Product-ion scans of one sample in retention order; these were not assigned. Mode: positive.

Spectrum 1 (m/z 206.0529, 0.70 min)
strong (>30%): 116.054 134.064 144.050 162.059
medium (5-30%): 70.072 84.084 89.044 91.059 106.070 107.053 110.076 119.044 132.048 133.058 136.066 156.979 158.131 164.975 182.985 188.039 192.053 200.995

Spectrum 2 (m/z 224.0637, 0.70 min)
strong (>30%): 162.059
medium (5-30%): 116.054 134.064 144.049 163.062 164.038
weak (<5%): 84.085 89.043 106.070 107.053 117.060 130.090 133.055 135.069 145.052

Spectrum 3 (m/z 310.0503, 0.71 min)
strong (>30%): 136.081 162.060 219.995 238.005 256.015
medium (5-30%): 84.083 110.075 129.105 130.092 137.083 138.061 150.059 201.985 204.045 220.048 221.000 222.029 239.010 250.023 254.055 264.043 266.005

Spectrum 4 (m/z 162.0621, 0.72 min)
strong (>30%): 89.044 116.054 134.065 144.051 162.059
medium (5-30%): 77.044 79.060 91.061 95.055 103.046 104.054 105.050 106.069 107.054 114.131 117.041 117.061 132.049 133.056 135.066 159.037
weak (<5%): 145.053

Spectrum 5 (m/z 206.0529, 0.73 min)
strong (>30%): 116.055 134.064 144.049 162.059
medium (5-30%): 84.050 84.087 86.102 89.044 104.055 105.051 106.071 107.055 130.090 133.054 135.066 136.069 145.052 163.062 174.989 182.984 188.039 200.995

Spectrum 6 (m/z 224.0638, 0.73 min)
strong (>30%): 162.059
medium (5-30%): 116.054 134.064 144.050 163.062 164.039
weak (<5%): 84.086 89.044 106.070 107.054 117.039 117.059 133.057 135.066 136.043 145.054

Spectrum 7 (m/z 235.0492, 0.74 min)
strong (>30%): 134.065 160.044 162.059 177.057 188.038 192.055 210.064
medium (5-30%): 104.055 116.053 132.050 133.056 146.063 163.061 174.046 176.050 191.050 193.056 194.051 202.037 203.048 204.044 220.048

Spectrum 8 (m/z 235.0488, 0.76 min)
strong (>30%): 132.049 134.065 162.059 177.057 188.038 192.055 210.064
medium (5-30%): 104.056 133.057 146.066 160.045 161.051 163.063 174.044 176.049 178.055 189.042 191.049 193.056 202.039 204.044 220.049

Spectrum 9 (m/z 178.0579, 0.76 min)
strong (>30%): 150.059
medium (5-30%): 70.072 81.040 84.086 104.055 106.035 109.033 132.048 134.063 151.062 160.057 160.080
weak (<5%): 86.104 91.022 96.050 106.071 108.048 115.059 127.044 159.075 161.083 162.056

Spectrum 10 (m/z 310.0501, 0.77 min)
strong (>30%): 136.080 219.995 238.007 256.015
medium (5-30%): 84.051 84.086 130.090 150.058 162.024 162.060 178.052 180.104 201.985 208.049 209.059 210.062 222.024 236.043 239.009 250.028 254.051 264.037

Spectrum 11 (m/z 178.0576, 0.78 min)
strong (>30%): 150.060
medium (5-30%): 70.072 81.039 84.086 91.023 104.055 106.035 109.032 113.076 132.049 133.055 151.063 160.053 160.079
weak (<5%): 90.040 98.065 108.050 116.053 127.042 136.041 162.062 178.054

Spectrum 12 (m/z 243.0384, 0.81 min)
strong (>30%): 162.059
medium (5-30%): 84.087 116.055 134.065 144.051 150.059 151.063 163.061 172.012 185.048 190.022 208.034 218.017 226.042 236.029 238.006
weak (<5%): 86.102 133.055 178.052 188.036 200.007 225.034

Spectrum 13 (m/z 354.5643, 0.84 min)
strong (>30%): 162.059 208.048
medium (5-30%): 110.077 120.087 132.106 134.064 150.060 163.062 185.048 190.022 199.045 219.994 230.045 236.027 238.004 254.034 256.017
weak (<5%): 86.101 178.054 201.987 226.038 264.043

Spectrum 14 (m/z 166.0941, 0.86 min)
strong (>30%): 103.059 120.085
medium (5-30%): 91.059 93.075 104.062 105.050 121.089
weak (<5%): 77.045 79.060 95.054 102.051 107.054 118.070 119.077

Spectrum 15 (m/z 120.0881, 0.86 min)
strong (>30%): 77.044 91.059 103.059 105.050
medium (5-30%): 65.045 92.062 95.054 102.052 104.063 118.071 120.086

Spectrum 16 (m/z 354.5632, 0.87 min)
strong (>30%): 162.059 199.043 208.049
medium (5-30%): 86.102 120.086 134.066 163.063 166.091 185.046 219.995 236.027 238.007 254.036 256.017
weak (<5%): 110.075 132.106 150.062 190.035 194.051 221.038 226.044 230.042

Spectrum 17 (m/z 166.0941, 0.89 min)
strong (>30%): 103.059 120.085
medium (5-30%): 91.060 93.075 95.054 105.050 121.089
weak (<5%): 77.045 79.060 102.051 104.063 107.054 118.070 119.078

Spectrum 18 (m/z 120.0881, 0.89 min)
strong (>30%): 91.059 95.054 103.060 105.050
medium (5-30%): 77.045 102.051 104.062 106.052 118.070 120.085
weak (<5%): 80.054 92.062 93.073 96.059

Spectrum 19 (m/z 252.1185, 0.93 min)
strong (>30%): 136.067
medium (5-30%): 84.050 119.041 120.085 133.057 134.064 137.051 144.049 149.077 150.059 161.052 161.075 162.060 163.059 165.061 178.056 205.992 238.005
weak (<5%): 116.054 123.048 175.122 219.998

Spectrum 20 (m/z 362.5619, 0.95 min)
strong (>30%): 162.059
medium (5-30%): 86.102 120.085 134.064 136.066 150.059 163.062 178.054 187.148 190.025 199.044 207.043 208.047 219.996 235.967 238.005 249.980 253.979 254.036 256.013 267.992 270.031

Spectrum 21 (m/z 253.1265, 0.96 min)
strong (>30%): 120.086 136.067 137.051 150.058 162.059
medium (5-30%): 84.087 119.054 123.049 129.107 132.049 133.056 134.064 144.050 149.076 161.053 161.074 165.059 178.054 193.062 208.033 219.997 238.007

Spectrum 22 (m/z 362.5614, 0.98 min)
strong (>30%): 150.060 162.060 208.044 238.006 254.039
medium (5-30%): 120.085 134.062 163.062 166.092 178.052 187.145 199.043 204.036 207.971 219.995 235.967 236.026 253.976 256.015 262.005 267.991 270.032

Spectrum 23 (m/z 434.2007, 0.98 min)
strong (>30%): 120.085 127.091 162.059 166.090 169.100 201.072 323.161 392.182
medium (5-30%): 84.087 110.074 129.105 130.092 147.118 150.060 173.098 187.113 246.040 257.203 289.174 374.170 416.183 432.250

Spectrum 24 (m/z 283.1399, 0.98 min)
strong (>30%): 120.085 136.081
medium (5-30%): 84.048 84.087 103.059 110.078 119.053 121.089 123.048 123.095 134.065 135.094 145.033 147.050 148.079 149.062 152.061 162.059 165.060 177.058
weak (<5%): 150.077 182.084

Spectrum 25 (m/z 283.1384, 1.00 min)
strong (>30%): 120.086 136.081
medium (5-30%): 74.066 84.087 86.100 103.059 121.088 123.048 123.096 124.046 129.108 130.091 134.103 145.034 147.049 150.063 152.060 162.057 165.060 177.057 182.084 236.188

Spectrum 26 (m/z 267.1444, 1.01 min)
strong (>30%): 120.085 152.061
medium (5-30%): 100.081 103.059 123.048 135.034 153.045 153.064 166.090
weak (<5%): 107.054 110.077 121.089 131.054 136.073 137.050 145.032 147.118 150.059 162.062 198.017 216.024 244.023

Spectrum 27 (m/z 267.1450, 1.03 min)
strong (>30%): 120.086 152.061
medium (5-30%): 103.059 121.089 123.050 135.036 153.047 153.061 166.089
weak (<5%): 84.049 86.103 100.082 107.055 110.039 110.074 130.093 131.054 136.070 137.051 137.113 198.016 244.022

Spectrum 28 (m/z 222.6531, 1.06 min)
strong (>30%): 162.059
medium (5-30%): 70.071 84.086 116.054 117.062 120.085 129.107 132.086 134.063 135.034 136.041 144.050 147.120 153.044 163.063 164.037 178.076
weak (<5%): 86.102 105.074 107.050 110.076 124.042

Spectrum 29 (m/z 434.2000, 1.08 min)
strong (>30%): 127.092 169.101 201.073 323.161 392.181
medium (5-30%): 120.085 123.047 159.064 165.060 166.090 235.061 240.173 257.201 267.187 272.146 289.170 304.120 306.133 347.158 374.173 416.180 417.166

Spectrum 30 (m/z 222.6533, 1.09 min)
strong (>30%): 162.059 178.076
medium (5-30%): 84.086 116.054 120.087 130.090 132.086 134.064 135.037 144.049 148.044 153.045 163.063 164.038 179.059
weak (<5%): 117.062

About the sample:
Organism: Mus musculus
Instrument: impact
Preparation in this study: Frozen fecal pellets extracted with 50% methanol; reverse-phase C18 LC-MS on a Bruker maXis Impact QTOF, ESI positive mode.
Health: Chagas disease (infected)
Material: feces
Latitude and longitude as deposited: 32.84 N, 117.26 W
Extract: 50% methanol
Method: LC-MS C18 positive ESI, maXis Impact
Time: day 90 post-infection
Infection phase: post
Treatment: Trypanosoma cruzi infection (CL+Luc)
